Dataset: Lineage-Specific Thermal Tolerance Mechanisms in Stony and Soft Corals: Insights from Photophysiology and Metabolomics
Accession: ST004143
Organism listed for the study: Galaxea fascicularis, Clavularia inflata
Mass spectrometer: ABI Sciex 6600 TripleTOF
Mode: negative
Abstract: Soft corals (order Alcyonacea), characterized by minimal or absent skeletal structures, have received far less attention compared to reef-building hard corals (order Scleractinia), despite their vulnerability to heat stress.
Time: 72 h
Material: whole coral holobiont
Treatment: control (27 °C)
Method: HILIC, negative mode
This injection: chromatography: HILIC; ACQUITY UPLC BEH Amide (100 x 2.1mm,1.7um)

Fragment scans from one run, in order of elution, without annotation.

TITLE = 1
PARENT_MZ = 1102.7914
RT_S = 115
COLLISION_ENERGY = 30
1102.7968, 100;
712.5264, 31
//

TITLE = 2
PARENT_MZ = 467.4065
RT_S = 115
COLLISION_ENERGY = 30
255.2324, 100;
162.0161, 29;
211.1750, 22;
229.1839, 15
//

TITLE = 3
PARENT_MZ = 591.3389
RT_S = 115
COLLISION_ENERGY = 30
564.3232, 100;
591.3442, 47;
514.2886, 10;
564.3785, 5;
393.2364, 4
//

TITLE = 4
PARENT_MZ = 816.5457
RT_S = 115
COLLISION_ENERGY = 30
712.5296, 100;
742.5299, 73;
766.5353, 44;
103.0019, 28;
784.5382, 14;
696.4642, 5;
279.2317, 5;
347.2506, 5;
764.5239, 4;
75.0072, 4
//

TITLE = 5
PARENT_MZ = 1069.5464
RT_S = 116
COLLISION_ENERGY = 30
1069.5538, 100;
792.5527, 1
//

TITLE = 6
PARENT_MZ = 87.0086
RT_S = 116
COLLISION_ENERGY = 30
41.0051, 100
//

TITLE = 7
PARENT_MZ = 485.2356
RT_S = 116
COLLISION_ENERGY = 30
135.0288, 100;
381.2673, 65;
137.0620, 47;
97.0272, 42;
125.0642, 37;
75.0098, 34;
103.0002, 34;
255.2367, 32;
249.1752, 31;
95.0498, 26
//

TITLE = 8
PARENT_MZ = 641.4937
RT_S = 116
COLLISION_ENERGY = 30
641.4960, 100;
641.1096, 2
//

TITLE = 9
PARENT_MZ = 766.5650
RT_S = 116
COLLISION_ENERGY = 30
766.5599, 100;
712.5234, 15;
303.2314, 12;
716.5214, 4;
317.2130, 2;
480.3406, 2;
712.5658, 1;
532.4831, 1;
418.2352, 1
//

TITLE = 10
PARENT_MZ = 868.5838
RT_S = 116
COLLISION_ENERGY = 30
794.5715, 100;
764.5541, 12;
705.4825, 7;
706.4795, 5
//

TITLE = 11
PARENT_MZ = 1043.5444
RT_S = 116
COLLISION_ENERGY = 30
1043.5341, 100;
794.5497, 8;
655.3171, 3;
983.5768, 3;
275.1973, 3;
397.1267, 2;
958.5591, 2;
958.5237, 1;
983.5424, 1;
794.5733, 1
//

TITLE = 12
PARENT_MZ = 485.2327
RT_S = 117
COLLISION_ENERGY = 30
135.0296, 100;
139.0775, 63;
175.1127, 43;
107.0469, 25;
75.0116, 21;
137.0618, 14;
161.0926, 10;
95.0505, 8;
61.9893, 6
//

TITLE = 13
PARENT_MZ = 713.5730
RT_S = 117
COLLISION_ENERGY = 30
533.4660, 100;
532.4640, 32;
119.0362, 23;
551.4877, 22;
550.4969, 20;
510.4481, 17;
89.0225, 12;
179.0563, 10;
161.0467, 9;
271.2377, 9
//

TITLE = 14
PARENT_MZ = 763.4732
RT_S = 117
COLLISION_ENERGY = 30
681.4832, 100;
763.4656, 94;
713.5322, 22;
689.4402, 12;
533.4805, 10;
377.2542, 9;
727.5509, 4;
713.4935, 4
//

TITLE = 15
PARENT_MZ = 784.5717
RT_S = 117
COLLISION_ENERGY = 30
784.5712, 100;
327.2311, 65;
712.5380, 64;
724.5468, 32;
347.2580, 18;
327.2118, 13;
327.2445, 13;
303.2234, 12;
283.2359, 12;
474.3210, 10
//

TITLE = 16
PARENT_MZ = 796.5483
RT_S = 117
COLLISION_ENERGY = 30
722.5031, 100;
764.5005, 87;
755.5950, 24;
744.5256, 23;
315.1988, 15;
271.2015, 5
//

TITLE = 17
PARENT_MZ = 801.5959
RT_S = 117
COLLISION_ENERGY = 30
727.5424, 100;
751.5416, 100;
726.5269, 11;
713.5505, 6;
277.2085, 6;
681.4799, 5;
796.5353, 4;
727.4896, 4
//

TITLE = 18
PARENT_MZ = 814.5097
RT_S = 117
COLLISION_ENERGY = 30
740.5230, 100;
753.5532, 10;
277.2094, 8;
752.5329, 7;
754.5412, 6;
754.5753, 6;
764.5406, 5;
751.5358, 4;
764.4984, 4;
740.5817, 4
//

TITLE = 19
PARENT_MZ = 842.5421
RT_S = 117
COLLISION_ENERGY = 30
768.5501, 100;
780.5514, 10;
764.5260, 5;
765.5333, 5;
842.5377, 5;
792.5444, 4;
721.4689, 3;
766.5178, 3
//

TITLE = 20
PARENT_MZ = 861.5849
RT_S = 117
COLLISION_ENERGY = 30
861.5797, 100;
61.9896, 77;
739.5084, 68;
787.5948, 61;
741.5232, 58;
740.5179, 58;
799.5869, 52;
787.5673, 52;
784.5761, 37;
809.6386, 34
//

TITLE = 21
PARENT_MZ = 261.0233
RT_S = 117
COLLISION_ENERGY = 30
158.9995, 100;
59.0146, 81;
40.0230, 67;
147.0407, 64
//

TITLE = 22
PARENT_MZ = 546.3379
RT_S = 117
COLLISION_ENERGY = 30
464.2983, 100;
218.1085, 40;
283.2371, 33;
148.0130, 28;
327.2272, 28;
72.9885, 17;
143.0044, 5
//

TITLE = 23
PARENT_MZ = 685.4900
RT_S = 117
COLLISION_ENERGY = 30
685.4910, 100;
578.2391, 18;
578.2628, 4;
561.3016, 3;
577.2283, 3;
482.3990, 3;
514.2359, 2;
482.4360, 1;
481.4071, 1
//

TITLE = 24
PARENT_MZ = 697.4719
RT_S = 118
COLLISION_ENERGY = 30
697.4691, 100;
573.2820, 30;
87.0112, 21;
685.5198, 13;
494.4333, 6
//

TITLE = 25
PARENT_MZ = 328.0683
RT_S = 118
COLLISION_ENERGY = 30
61.9911, 100;
129.0188, 64;
147.9994, 34
//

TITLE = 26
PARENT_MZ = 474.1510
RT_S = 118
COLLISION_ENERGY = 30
281.2433, 100;
192.0031, 13;
253.0836, 9;
112.0395, 4;
152.9890, 3;
61.9926, 3
//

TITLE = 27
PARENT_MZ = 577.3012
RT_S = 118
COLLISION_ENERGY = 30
339.0742, 100;
513.2341, 56;
299.0363, 30;
550.3163, 25;
462.2963, 23;
513.2554, 20;
550.3461, 8;
125.0294, 4
//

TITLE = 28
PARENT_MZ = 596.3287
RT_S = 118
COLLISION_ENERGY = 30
327.2283, 100;
546.3535, 65;
522.3938, 46;
552.2901, 35;
397.2038, 30;
255.2346, 24;
218.1013, 22;
546.3207, 12
//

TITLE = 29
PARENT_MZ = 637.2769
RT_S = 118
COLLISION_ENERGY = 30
464.3091, 100;
555.2809, 66;
535.1510, 13;
464.2722, 5;
199.1329, 5
//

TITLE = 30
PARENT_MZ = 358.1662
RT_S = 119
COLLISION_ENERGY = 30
229.1662, 100;
224.1947, 99;
227.2644, 83;
224.9980, 83;
226.0121, 66;
226.8718, 58;
70.0350, 55;
224.7876, 50;
61.9915, 43;
226.1625, 33
//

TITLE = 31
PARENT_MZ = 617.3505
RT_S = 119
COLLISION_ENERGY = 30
590.3342, 100;
590.3499, 97;
617.3413, 63;
590.3610, 36;
464.3012, 25;
540.3164, 24;
464.3202, 15;
590.3859, 14
//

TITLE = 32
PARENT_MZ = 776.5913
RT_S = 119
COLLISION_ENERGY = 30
702.5436, 100;
726.5589, 44;
726.5188, 32;
546.3502, 16;
331.2613, 13;
714.5491, 12;
724.5185, 9;
327.2321, 6;
277.2059, 6;
466.3323, 5
//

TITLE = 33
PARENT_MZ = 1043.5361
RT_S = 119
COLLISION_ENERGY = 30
1043.5360, 100;
958.5486, 4;
655.3206, 2;
707.3586, 2;
674.3322, 2;
1040.1713, 1;
784.5988, 1;
983.5682, 1;
87.0061, 1;
301.2084, 1
//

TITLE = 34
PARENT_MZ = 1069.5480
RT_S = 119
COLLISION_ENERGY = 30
1069.5530, 100;
1043.5286, 1
//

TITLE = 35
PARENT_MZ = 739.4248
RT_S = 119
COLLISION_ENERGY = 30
739.4293, 100;
737.0657, 2;
275.1994, 1;
276.2018, 1;
465.3118, 1;
256.2344, 1;
255.2246, 1;
657.4724, 1;
657.5065, 1
//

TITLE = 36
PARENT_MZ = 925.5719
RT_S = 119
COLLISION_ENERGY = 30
925.5650, 100;
752.5610, 90;
812.5363, 32;
751.5408, 28;
738.4860, 28;
157.9927, 27;
750.5429, 26;
738.5089, 26;
752.5237, 18;
840.6276, 11
//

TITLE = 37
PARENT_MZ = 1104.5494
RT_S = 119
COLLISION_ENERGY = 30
1104.5616, 100;
931.5449, 68;
655.3387, 17;
172.0059, 16;
174.0210, 15;
655.3179, 12;
673.3270, 10;
275.1978, 9;
397.1287, 7;
629.3326, 7
//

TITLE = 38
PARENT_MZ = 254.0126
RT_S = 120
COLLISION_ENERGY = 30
61.9887, 100
//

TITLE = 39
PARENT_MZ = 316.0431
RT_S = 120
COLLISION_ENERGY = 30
172.0045, 100;
79.9566, 81;
157.9864, 26;
70.0285, 14;
248.9771, 13;
238.0202, 13;
99.0148, 12;
242.0150, 6
//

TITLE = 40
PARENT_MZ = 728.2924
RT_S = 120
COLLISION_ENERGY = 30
555.2825, 100
//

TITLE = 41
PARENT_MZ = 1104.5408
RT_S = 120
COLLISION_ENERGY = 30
1104.5497, 100;
931.5401, 58;
655.3314, 13;
174.0242, 5;
275.1996, 5;
673.3425, 5;
397.1264, 4;
742.5577, 4;
345.0227, 3;
172.0071, 2
//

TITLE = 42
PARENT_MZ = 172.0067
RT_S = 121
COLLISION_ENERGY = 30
79.9576, 100;
80.9649, 3
//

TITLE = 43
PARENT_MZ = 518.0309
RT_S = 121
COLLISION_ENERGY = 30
345.0214, 100;
172.0054, 43;
157.9944, 21;
265.0620, 10;
79.9588, 9;
436.2882, 4
//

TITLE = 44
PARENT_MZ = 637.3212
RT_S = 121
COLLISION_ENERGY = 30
464.3125, 100
//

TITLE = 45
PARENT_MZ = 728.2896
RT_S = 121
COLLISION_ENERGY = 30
555.2810, 100
//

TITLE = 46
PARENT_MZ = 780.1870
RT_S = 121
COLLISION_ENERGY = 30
607.1776, 100;
531.1533, 62;
157.9951, 35;
762.4559, 18;
730.5693, 18;
728.5643, 18;
503.1739, 15;
730.6054, 13;
607.2046, 12;
331.2653, 12
//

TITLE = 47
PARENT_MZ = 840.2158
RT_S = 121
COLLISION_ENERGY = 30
766.5374, 100;
667.2005, 82;
607.1751, 32;
780.5590, 31;
740.5225, 16;
780.1826, 8;
693.4446, 8;
781.4844, 7;
822.4548, 6;
790.5430, 6
//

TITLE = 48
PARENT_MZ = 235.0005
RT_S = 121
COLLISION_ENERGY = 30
61.9884, 100;
157.9922, 4
//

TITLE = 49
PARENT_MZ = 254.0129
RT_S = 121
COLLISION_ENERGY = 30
61.9892, 100
//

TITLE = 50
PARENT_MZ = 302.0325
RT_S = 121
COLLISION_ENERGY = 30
61.9867, 100;
172.0006, 93;
79.9551, 63;
57.0357, 43;
85.0330, 39
//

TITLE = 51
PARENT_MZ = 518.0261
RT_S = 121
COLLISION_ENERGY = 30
345.0226, 100;
172.0057, 36;
265.0635, 24;
157.9902, 22
//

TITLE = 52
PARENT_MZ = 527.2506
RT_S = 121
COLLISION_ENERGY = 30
527.2493, 100;
483.2151, 85;
455.2166, 4;
464.3029, 4;
291.1879, 4;
331.2618, 3;
253.0960, 3
//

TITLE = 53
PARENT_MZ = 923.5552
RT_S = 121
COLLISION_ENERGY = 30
750.5355, 100;
748.5511, 4;
750.5897, 4
//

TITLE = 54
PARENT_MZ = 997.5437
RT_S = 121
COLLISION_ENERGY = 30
997.5536, 100;
937.5906, 2;
700.3309, 1;
909.5522, 1;
824.5851, 1;
61.9887, 1;
750.5278, 1
//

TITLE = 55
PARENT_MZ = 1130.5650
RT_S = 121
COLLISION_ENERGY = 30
1130.5668, 100;
957.5431, 37;
699.3472, 11;
681.3424, 9;
997.5604, 8;
655.3351, 8;
997.5226, 7;
673.3378, 7;
957.6044, 7;
174.0196, 6
//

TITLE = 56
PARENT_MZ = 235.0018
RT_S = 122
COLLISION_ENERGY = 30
61.9887, 100
//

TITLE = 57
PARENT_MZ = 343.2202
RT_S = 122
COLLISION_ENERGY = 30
343.2185, 100;
185.1675, 73;
130.0919, 62;
283.2536, 61;
168.1392, 58;
130.0823, 31;
201.0235, 26
//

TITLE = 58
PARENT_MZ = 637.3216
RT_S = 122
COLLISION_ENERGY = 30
464.3124, 100
//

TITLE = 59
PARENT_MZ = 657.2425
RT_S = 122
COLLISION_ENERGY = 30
577.2427, 100;
621.2611, 4;
513.2548, 3
//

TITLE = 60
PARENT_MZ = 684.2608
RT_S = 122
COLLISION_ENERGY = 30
577.2475, 100;
657.4951, 17;
481.4114, 11;
61.9890, 5;
548.1738, 3
//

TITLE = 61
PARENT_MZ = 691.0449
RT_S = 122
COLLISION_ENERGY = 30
345.0213, 100;
265.0685, 6;
464.3155, 6
//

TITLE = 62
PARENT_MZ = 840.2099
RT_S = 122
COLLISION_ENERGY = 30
667.2017, 100;
607.1849, 46;
766.5504, 44;
780.5507, 24;
766.5144, 15;
766.5807, 12;
790.5386, 9;
607.1465, 7;
780.6106, 6;
87.0134, 4
//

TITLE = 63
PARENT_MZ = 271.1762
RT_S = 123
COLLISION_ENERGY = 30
96.9605, 100;
253.1740, 19;
253.1550, 12;
123.0298, 9;
57.9778, 6
//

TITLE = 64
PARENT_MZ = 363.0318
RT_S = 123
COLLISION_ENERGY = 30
172.0073, 100;
190.0179, 26;
79.9580, 19;
129.0197, 11;
41.9985, 5;
162.0183, 3;
157.9890, 3;
80.9645, 3
//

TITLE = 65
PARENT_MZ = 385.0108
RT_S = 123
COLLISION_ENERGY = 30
212.0036, 100;
172.0065, 85;
59.0135, 74;
188.0034, 66;
157.9872, 61;
190.0213, 50;
174.0207, 43;
79.9568, 40;
61.9915, 19;
66.0015, 13
//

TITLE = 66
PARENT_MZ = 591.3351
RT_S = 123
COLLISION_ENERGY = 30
564.3243, 100;
591.3375, 46;
514.2855, 7;
532.2879, 5;
393.2385, 5
//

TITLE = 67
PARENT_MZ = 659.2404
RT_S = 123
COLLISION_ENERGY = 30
577.2424, 100;
579.2494, 25;
513.2350, 6;
623.2634, 4;
591.3233, 4;
513.2515, 4
//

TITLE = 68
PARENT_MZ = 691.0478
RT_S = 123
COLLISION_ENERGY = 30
345.0190, 100;
631.1697, 13;
265.0647, 6;
577.2419, 5;
518.0170, 4
//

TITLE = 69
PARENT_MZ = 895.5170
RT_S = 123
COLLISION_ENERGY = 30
722.5135, 100;
722.4774, 18;
722.5797, 7;
722.5461, 7;
770.1977, 6;
895.5103, 5;
744.4597, 4;
303.2253, 4
//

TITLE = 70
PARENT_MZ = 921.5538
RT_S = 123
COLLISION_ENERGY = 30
921.5573, 100;
748.5258, 24;
903.5657, 9;
903.5320, 5;
722.4916, 2;
829.6093, 2
//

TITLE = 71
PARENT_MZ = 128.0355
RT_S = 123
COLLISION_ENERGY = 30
76.9682, 100;
41.9995, 74
//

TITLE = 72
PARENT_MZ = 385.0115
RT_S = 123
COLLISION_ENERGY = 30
212.0012, 100;
157.9918, 95;
172.0002, 31;
188.0001, 29;
148.0053, 29;
190.0198, 26;
174.0243, 25;
209.9838, 21;
61.9876, 19;
79.9556, 13
//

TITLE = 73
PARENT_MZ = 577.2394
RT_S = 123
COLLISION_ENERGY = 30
577.2474, 100;
513.2621, 67;
462.2947, 64;
486.2074, 49;
299.0415, 47;
339.0742, 37;
550.3020, 35;
575.5083, 18;
513.2398, 14;
339.0920, 9
//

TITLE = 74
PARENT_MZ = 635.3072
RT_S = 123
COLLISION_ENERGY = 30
462.2978, 100;
608.3527, 5
//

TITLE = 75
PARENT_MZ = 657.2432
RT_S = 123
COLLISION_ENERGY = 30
577.2420, 100
//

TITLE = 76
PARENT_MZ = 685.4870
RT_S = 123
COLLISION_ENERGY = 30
685.4897, 100;
578.2496, 17;
657.4886, 14;
622.2657, 5;
578.2195, 4;
577.2633, 4;
377.2513, 2;
482.4204, 2;
301.1766, 2
//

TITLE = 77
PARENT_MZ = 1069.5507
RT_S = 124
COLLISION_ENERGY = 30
1069.5532, 100;
716.5140, 1;
1066.1049, 1
//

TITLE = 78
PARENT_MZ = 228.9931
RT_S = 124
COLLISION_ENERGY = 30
112.9927, 100;
99.0107, 83;
71.0136, 30;
84.9951, 30;
59.0180, 17
//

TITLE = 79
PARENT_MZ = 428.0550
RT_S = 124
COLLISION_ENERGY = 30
237.0343, 100;
255.0443, 25;
172.0081, 22;
255.2309, 22;
157.9933, 16;
137.9837, 11;
173.0104, 11;
79.9580, 8;
80.9683, 5;
61.9894, 3
//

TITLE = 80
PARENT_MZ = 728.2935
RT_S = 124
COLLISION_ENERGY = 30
555.2795, 100
//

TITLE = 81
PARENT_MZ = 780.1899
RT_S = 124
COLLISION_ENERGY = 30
607.1722, 100;
531.1594, 30;
157.9872, 14;
555.2823, 14;
331.2504, 8;
730.5566, 8;
780.1896, 7;
531.1883, 7;
466.3321, 5;
721.4901, 5
//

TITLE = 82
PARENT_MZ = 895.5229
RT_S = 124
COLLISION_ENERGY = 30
722.5065, 100;
895.5134, 3
//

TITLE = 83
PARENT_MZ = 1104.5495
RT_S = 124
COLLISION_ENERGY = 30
1104.5551, 100;
931.5354, 50;
655.3243, 19;
174.0207, 9;
673.3428, 8;
345.0052, 6;
430.2042, 5;
722.5042, 5;
275.1989, 4;
172.0040, 3
//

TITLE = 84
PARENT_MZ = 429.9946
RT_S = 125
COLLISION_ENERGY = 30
172.0048, 100;
345.0205, 56;
61.9896, 34;
157.9939, 20;
257.1991, 17;
237.0266, 12;
79.9554, 7;
160.0383, 3
//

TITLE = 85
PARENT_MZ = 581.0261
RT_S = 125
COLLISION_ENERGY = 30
234.9989, 100;
61.9889, 85;
172.0039, 71;
173.0097, 29;
235.0071, 23;
346.0120, 21;
345.0319, 21;
172.0141, 15;
158.0778, 14;
265.1203, 12
//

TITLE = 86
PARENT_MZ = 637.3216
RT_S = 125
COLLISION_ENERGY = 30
464.3120, 100;
577.2443, 3;
555.2736, 3
//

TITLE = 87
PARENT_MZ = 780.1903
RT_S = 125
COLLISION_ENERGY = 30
607.1834, 100;
531.1714, 49;
744.4856, 28;
157.9921, 28;
563.1945, 20;
331.2588, 14;
261.0143, 10;
466.3085, 8;
332.2702, 5;
730.5886, 5
//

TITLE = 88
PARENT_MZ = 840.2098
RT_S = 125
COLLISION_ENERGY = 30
667.1965, 100;
607.1799, 49;
766.5312, 34;
780.5898, 8;
531.1556, 6;
531.1788, 6;
535.1905, 5;
790.5342, 5;
720.4775, 5;
157.9892, 4
//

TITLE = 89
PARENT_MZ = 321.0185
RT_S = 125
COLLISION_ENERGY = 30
120.0057, 100;
148.0081, 83;
59.0139, 79;
70.0293, 76
//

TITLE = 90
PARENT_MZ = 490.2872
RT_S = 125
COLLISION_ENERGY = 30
490.2889, 100;
152.9967, 10;
401.2318, 3;
78.9575, 3;
293.2841, 3;
143.9845, 2;
419.2681, 2;
401.2571, 2;
157.9874, 2;
196.0371, 1
//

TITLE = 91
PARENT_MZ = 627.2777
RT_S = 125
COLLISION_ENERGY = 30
627.2845, 100;
436.2991, 4;
375.2254, 3;
577.2272, 2;
600.3793, 2;
436.2605, 1;
225.0056, 1
//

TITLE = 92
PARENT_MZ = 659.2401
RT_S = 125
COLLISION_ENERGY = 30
577.2429, 100;
579.2426, 29;
659.2497, 5;
513.2437, 4
//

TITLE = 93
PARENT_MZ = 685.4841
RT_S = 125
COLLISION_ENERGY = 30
685.4897, 100;
578.2413, 18;
659.5037, 2;
397.1384, 1;
61.9884, 1;
578.5867, 1;
577.2390, 1;
482.4227, 1;
168.0038, 1;
59.0125, 1
//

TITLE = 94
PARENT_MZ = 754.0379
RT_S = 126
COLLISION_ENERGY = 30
235.0034, 100;
304.2313, 22;
61.9893, 21;
303.2298, 18;
685.4598, 16;
685.5040, 16;
346.0088, 15;
345.0058, 12;
305.2528, 11;
304.2509, 11
//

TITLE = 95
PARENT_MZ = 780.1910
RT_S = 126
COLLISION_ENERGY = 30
607.1815, 100;
531.1706, 79;
157.9908, 37;
730.5696, 33;
331.2660, 24;
607.2020, 16;
575.1506, 16;
303.2307, 13;
235.0045, 12;
535.1970, 11
//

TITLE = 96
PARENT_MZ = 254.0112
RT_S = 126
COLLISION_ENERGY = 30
61.9895, 100
//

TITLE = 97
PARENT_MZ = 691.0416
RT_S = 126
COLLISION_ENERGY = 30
345.0214, 100;
265.0662, 6;
157.9937, 3;
172.0071, 3
//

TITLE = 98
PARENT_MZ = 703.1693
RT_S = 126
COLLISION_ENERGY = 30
607.1847, 100;
531.1614, 83;
596.3051, 62;
410.3080, 40;
629.4268, 30;
584.3500, 18;
476.2645, 16;
552.2789, 16;
409.3024, 15;
366.3144, 14
//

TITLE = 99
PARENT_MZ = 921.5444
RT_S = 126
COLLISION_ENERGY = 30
921.5568, 100;
748.5258, 35;
903.5417, 4;
903.5740, 2;
847.5966, 2;
861.5565, 1;
303.2328, 1
//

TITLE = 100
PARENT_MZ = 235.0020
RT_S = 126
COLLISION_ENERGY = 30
61.9894, 100
//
